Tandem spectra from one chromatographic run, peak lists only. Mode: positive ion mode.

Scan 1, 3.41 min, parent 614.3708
- Large: 133.086, 177.113
- Medium: 144.077, 166.091, 188.104, 221.140, 89.059
- Small: 146.095, 283.175, 437.239, 525.290, 102.068, 210.118, 175.094

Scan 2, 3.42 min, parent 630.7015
- Large: 628.683, 629.019, 133.086
- Medium: 177.113, 166.091, 144.077, 188.105, 232.131, 210.118, 221.139, 89.058
- Small: 283.179, 254.141

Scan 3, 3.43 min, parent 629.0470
- Large: 133.085, 177.112, 144.078, 166.091
- Medium: 188.105, 210.119, 221.139, 89.059, 232.130
- Small: 375.201, 283.177

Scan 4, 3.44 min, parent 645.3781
- Large: 133.087, 177.114, 643.694, 643.361, 144.077
- Medium: 188.105, 166.090, 283.176, 232.128, 221.143, 89.060, 210.115
- Small: 613.351, 199.100

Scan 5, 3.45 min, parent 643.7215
- Large: 133.086, 177.113, 166.091
- Medium: 144.076, 188.104, 210.118, 221.139, 232.131, 89.060, 602.027, 283.177, 182.061

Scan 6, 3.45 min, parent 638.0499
- Large: 133.086, 177.113
- Medium: 89.059, 188.106, 144.077, 221.140, 283.176, 166.089
- Small: 210.116, 331.173, 463.254, 349.187, 309.190, 243.122

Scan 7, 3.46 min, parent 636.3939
- Large: 133.085, 177.112
- Medium: 166.092, 144.078, 188.104, 221.139, 283.176, 89.060, 210.120
- Small: 199.096, 419.230, 569.308, 146.094, 613.345

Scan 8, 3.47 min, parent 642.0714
- Large: 133.087, 177.113
- Medium: 602.029, 188.102, 144.079, 166.091, 89.059, 221.140, 175.099
- Small: 283.176, 199.097, 210.120, 178.115, 232.127

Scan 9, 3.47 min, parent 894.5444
- Large: 892.492, 180.100, 155.082, 284.057, 120.083, 622.031, 275.179, 465.102, 303.092

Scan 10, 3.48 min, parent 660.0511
- Large: 660.041
- Medium: 133.085, 658.370
- Small: 658.035, 177.112, 144.077, 166.090, 210.117, 188.105, 221.140, 232.128, 89.060, 283.169, 657.367

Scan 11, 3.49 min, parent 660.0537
- Large: 133.085, 177.113, 658.367
- Medium: 144.078, 188.104, 166.093, 658.043, 232.132, 283.179, 210.116, 89.061, 287.147, 221.140, 254.142

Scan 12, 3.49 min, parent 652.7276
- Large: 133.086, 177.113
- Medium: 221.141, 283.177, 166.090
- Small: 89.056, 144.078, 124.080, 210.117, 419.229, 131.067, 327.203, 239.149, 243.115

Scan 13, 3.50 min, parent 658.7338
- Large: 133.086, 177.112
- Medium: 221.142, 188.104, 283.176, 166.092, 175.095, 437.237
- Small: 144.079, 89.062, 210.116, 602.022, 146.090, 569.321

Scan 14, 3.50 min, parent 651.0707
- Large: 133.086, 177.113
- Medium: 89.060
- Small: 283.177, 134.089, 239.148, 144.076, 117.093, 221.138, 113.058, 87.042, 175.096, 525.297, 146.096

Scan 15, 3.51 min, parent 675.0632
- Large: 133.087, 177.113
- Medium: 188.104, 144.077, 166.091, 89.058, 210.117, 175.095, 221.138, 673.046, 283.180
- Small: 673.379, 254.143, 131.072

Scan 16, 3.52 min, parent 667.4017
- Large: 133.087, 622.031, 177.112, 283.177
- Medium: 89.061, 221.140, 144.076, 331.181, 243.121, 479.247
- Small: 134.090, 375.204, 309.186, 393.208

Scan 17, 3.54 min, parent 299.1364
- Large: 107.049, 133.065
- Medium: 145.065, 105.069
- Small: 248.086, 245.098, 149.060, 134.070, 121.061, 108.051, 231.081, 235.109, 117.072, 220.095

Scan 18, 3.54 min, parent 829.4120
- Large: 250.156
- Medium: 251.159
- Small: 338.186, 356.199, 310.192, 146.060, 474.206, 293.128, 312.208, 282.117, 355.135, 222.161, 357.197, 120.081

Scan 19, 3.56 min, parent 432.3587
- Large: 414.338
- Medium: 415.343, 416.354
- Small: 273.222, 398.342, 112.075, 255.212, 161.132, 162.129, 430.330, 417.351, 432.353, 173.130, 215.179

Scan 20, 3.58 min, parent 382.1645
- Large: 182.050, 250.113
- Medium: 194.050
- Small: 183.052, 251.116, 184.046, 134.046, 195.053

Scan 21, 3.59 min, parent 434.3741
- Large: 414.338
- Medium: 415.341, 416.354
- Small: 161.136, 112.074, 398.343, 415.302, 255.212, 273.224, 417.359, 163.112, 159.113, 145.100, 251.117

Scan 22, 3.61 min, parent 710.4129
- Large: 585.311, 708.373
- Medium: 460.228, 459.208, 133.083, 584.288, 587.307, 458.209, 586.318, 177.118, 293.137, 180.099, 622.047, 134.089

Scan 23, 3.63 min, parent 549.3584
- Large: 424.261, 301.192, 426.275
- Medium: 427.279, 425.265, 302.197, 299.175
- Small: 300.184, 257.164, 126.090, 177.110, 133.085, 136.115, 303.199

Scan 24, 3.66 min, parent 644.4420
- Large: 156.076, 626.422, 254.150, 627.426
- Medium: 608.404, 510.337, 602.022, 492.321, 297.123, 255.153, 208.145, 168.101, 603.017, 180.100

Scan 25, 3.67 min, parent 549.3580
- Large: 300.184
- Medium: 299.177, 301.188, 425.268
- Small: 424.262, 426.275, 302.191

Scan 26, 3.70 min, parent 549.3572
- Large: 300.184
- Medium: 299.177, 301.188, 425.268
- Small: 424.261, 426.273, 302.190

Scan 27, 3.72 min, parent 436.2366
- Large: 144.044
- Medium: 130.064
- Small: 433.355, 267.064, 168.101, 145.048, 415.339, 96.080, 239.070, 123.043, 147.117, 339.218, 254.074, 211.076

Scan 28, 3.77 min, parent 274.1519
- Large: 189.054, 161.060
- Medium: 115.053, 123.043, 171.045, 147.043, 143.049, 133.067
- Small: 151.099, 152.103, 105.069, 190.061, 122.056, 172.045

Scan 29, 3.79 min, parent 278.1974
- Large: 191.086, 218.109, 233.133, 205.101
- Medium: 117.069, 179.085, 105.069, 203.085, 204.093, 155.086, 178.078, 192.091, 91.053, 129.069

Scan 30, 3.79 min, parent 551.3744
- Large: 426.276, 301.191
- Medium: 427.279
- Small: 302.193, 300.184, 428.277, 299.175, 126.093, 166.088, 180.101

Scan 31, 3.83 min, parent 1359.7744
- Large: 437.306, 455.316
- Medium: 235.134, 391.300, 438.308, 481.295, 453.300, 203.180, 201.165, 187.148, 419.295, 435.289, 409.311, 456.319

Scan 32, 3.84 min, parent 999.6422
- Large: 437.305
- Medium: 455.316, 201.163, 391.300, 235.134, 187.149, 453.301, 481.297, 438.308, 419.295, 435.293, 203.179, 189.164, 409.312

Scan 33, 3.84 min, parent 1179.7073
- Large: 437.307, 455.318, 481.296, 453.300
- Medium: 391.300, 409.311, 435.292, 187.149, 419.295, 438.310, 471.314, 201.164, 456.320, 451.287

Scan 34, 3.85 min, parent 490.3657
- Large: 430.333, 273.223
- Medium: 412.323, 383.293, 161.131, 274.227, 431.334, 255.210, 413.324, 472.337
- Small: 149.134, 179.107, 178.131, 384.294

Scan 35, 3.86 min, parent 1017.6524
- Large: 437.305, 455.317, 453.301, 187.147, 419.296, 201.164, 481.297, 435.291, 391.301, 409.313
- Medium: 438.310, 456.322, 203.182, 471.306

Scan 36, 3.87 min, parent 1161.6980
- Large: 437.308, 455.314, 453.301, 435.290
- Medium: 481.295, 187.149, 419.297, 391.299, 456.320, 409.311, 451.280, 201.163, 235.131, 247.168

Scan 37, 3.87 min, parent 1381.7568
- Large: 155.074, 703.364, 455.312, 166.085, 435.292, 436.294, 391.295
- Medium: 433.254, 483.310, 1297.309

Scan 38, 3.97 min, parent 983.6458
- Large: 437.303, 187.145, 455.311
- Medium: 201.163, 391.297, 419.301, 191.145, 438.307, 439.318, 203.146, 203.181, 191.181, 173.132, 409.312

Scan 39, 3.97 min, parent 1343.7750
- Large: 437.302, 455.316
- Medium: 438.307, 419.296, 391.299, 465.297, 483.310, 409.308, 439.316, 456.319, 393.311, 187.149, 201.166, 501.320

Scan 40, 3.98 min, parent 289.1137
- Large: 151.038
- Medium: 199.119, 133.063, 107.047
- Small: 152.041, 105.068, 200.069, 200.131, 109.026, 123.043, 129.071, 182.094, 130.063, 165.981

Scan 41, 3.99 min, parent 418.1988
- Large: 244.095, 289.129
- Medium: 130.064, 245.099
- Small: 290.132, 274.109, 287.115, 187.074, 243.087

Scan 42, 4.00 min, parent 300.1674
- Large: 169.064, 141.069
- Medium: 215.071, 170.070, 197.058, 187.075
- Small: 131.048, 152.105, 243.150, 103.054, 112.074, 198.065, 228.130, 216.075

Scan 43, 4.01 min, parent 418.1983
- Large: 244.095, 289.130
- Medium: 130.065, 245.098
- Small: 290.133, 251.178, 243.088, 131.067, 239.178, 365.284, 183.117, 169.101, 274.106, 145.101

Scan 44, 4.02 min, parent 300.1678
- Large: 169.064, 141.069
- Medium: 197.058, 215.071
- Small: 187.074, 170.067, 131.047, 142.071, 138.091, 103.055, 112.074, 198.062, 149.059, 115.054

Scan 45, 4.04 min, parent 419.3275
- Large: 244.096
- Medium: 289.133, 130.066, 251.178, 245.101, 147.116, 145.101, 347.273
- Small: 295.144, 143.085, 365.288, 159.114, 290.132, 183.119

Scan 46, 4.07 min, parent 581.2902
- Large: 579.262, 540.280, 508.237, 541.319, 539.263, 273.159
- Medium: 579.366, 482.272, 400.202, 250.148, 386.176, 553.300, 469.201, 449.709

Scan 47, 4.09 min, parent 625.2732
- Large: 622.029
- Medium: 623.032
- Small: 540.006, 477.991, 541.010, 558.019, 393.971, 475.996, 455.988, 413.976, 331.955

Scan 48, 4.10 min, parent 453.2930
- Large: 351.252, 375.248
- Medium: 180.099, 393.260, 376.253, 394.266, 352.256
- Small: 434.152, 199.077, 416.138, 175.152, 197.143, 136.122, 213.165

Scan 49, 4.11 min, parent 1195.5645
- Large: 445.298
- Medium: 607.343, 446.297, 155.070, 295.099, 325.120, 608.359
- Small: 163.059, 409.269, 259.087, 205.107, 145.050, 331.235, 185.081

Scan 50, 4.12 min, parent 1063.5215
- Large: 445.294
- Medium: 446.298
- Small: 331.226, 325.113, 607.349, 163.061, 427.287, 295.102, 145.050, 608.349, 447.302, 295.208, 409.275, 259.082

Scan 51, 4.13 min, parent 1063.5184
- Large: 445.295
- Medium: 446.299
- Small: 427.283, 331.227, 163.059, 607.348, 295.103, 145.050, 325.112, 409.272, 608.348, 447.303, 428.288, 295.206

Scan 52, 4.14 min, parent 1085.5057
- Large: 445.291, 155.071, 1082.950, 478.124, 145.048, 331.229
- Medium: 893.424, 173.083, 446.292, 97.025, 205.114, 159.067, 370.104, 944.361

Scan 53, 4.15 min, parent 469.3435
- Large: 187.148, 201.163, 405.315, 199.147, 173.132, 133.101, 203.144, 145.100, 213.164
- Medium: 159.116, 119.085, 219.173, 185.133, 175.148

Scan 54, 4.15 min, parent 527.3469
- Large: 473.311, 179.066, 187.147, 177.055, 202.135, 472.326, 251.177, 201.177, 405.308, 483.358, 147.116, 191.107
- Medium: 171.148, 300.152

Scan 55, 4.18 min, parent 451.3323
- Large: 213.164, 157.103, 379.291, 351.249, 185.133, 352.251, 143.082, 279.216, 187.147, 135.113, 149.130, 119.083, 183.119, 168.104

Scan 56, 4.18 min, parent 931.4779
- Large: 445.297
- Medium: 446.296
- Small: 427.276, 331.225, 145.052, 428.288, 163.059, 409.272, 447.306, 181.088, 221.134, 445.231, 149.106, 208.108

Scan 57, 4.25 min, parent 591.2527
- Large: 466.149, 330.099
- Medium: 467.160, 299.057
- Small: 168.103, 180.105, 331.101, 468.166, 166.084, 129.093, 301.161, 299.133, 300.050, 195.956

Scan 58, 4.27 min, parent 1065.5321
- Large: 447.311
- Medium: 609.362, 448.314, 163.060, 145.049, 325.113, 295.103
- Small: 315.229, 429.298, 333.242, 326.113, 610.367, 115.039, 127.035

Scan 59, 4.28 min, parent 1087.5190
- Large: 155.068
- Medium: 143.072, 447.306, 631.348, 213.105, 622.043, 97.065, 379.125, 115.030

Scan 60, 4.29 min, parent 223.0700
- Large: 191.000, 207.031, 209.014
- Medium: 210.013, 208.034, 151.026
- Small: 196.979, 198.996, 169.037, 180.979, 208.002, 171.017, 192.995, 170.031

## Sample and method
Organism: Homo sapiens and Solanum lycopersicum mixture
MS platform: maXis
Preparation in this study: Extraction in 70/30 MeOH/water, Oasis HLB SPE, resuspension with amitriptyline internal standard. UHPLC on Kinetex C18 or C18 polar columns, Maxis II qTOF, positive mode, triplicate injections.
Extract: 70/30 methanol/water, SPE Oasis HLB
Serum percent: 0
Material: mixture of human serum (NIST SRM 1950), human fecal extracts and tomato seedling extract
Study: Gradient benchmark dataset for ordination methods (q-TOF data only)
